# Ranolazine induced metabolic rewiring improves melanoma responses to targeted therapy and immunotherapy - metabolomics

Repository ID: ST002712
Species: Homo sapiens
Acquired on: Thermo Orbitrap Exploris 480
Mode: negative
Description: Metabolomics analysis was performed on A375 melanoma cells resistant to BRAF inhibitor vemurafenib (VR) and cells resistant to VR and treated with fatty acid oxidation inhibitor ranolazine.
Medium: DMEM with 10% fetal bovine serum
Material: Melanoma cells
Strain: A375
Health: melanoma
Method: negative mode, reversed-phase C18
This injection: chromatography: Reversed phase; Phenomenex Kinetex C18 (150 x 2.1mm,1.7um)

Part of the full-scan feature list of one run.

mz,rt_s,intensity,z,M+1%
388.945,33,2.2e5,-,-
282.917,33,1.9e5,-,-
264.943,33,1.7e5,-,-
782.013,33,1.6e5,-,-
268.445,33,1.5e5,-,-
319.007,33,1.5e5,-,-
467.044,33,1.5e5,-,-
758.985,33,1.3e5,-,-
246.939,33,1.3e5,-,-
308.956,33,1.2e5,-,-
158.939,33,1.2e5,-,-
241.012,33,1.1e5,-,-
611.145,33,1.1e5,-,-
330.937,33,1.0e5,-,-
561.908,33,9.9e4,-,-
292.945,33,9.4e4,-,-
577.903,33,8.8e4,-,-
792.067,33,8.5e4,-,-
318.528,33,8.5e4,-,-
286.909,33,8.5e4,-,-
331.935,33,8.2e4,-,-
202.950,33,7.5e4,-,-
480.982,33,7.3e4,-,-
465.982,33,7.2e4,-,-
169.492,33,6.2e4,-,-
691.982,33,6.1e4,-,-
324.973,33,6.0e4,-,-
248.935,33,5.8e4,-,-
584.491,33,5.8e4,-,-
498.935,33,5.3e4,-,-
579.899,33,5.3e4,-,-
615.013,34,5.7e5,1,14
269.436,34,5.3e5,2,36
67.342,34,4.8e5,-,-
288.947,34,4.0e5,2,36
183.996,34,3.7e5,-,-
306.961,34,2.8e5,-,-
305.069,34,2.2e5,-,-
268.944,34,1.1e5,2,34
208.974,34,1.0e5,-,-
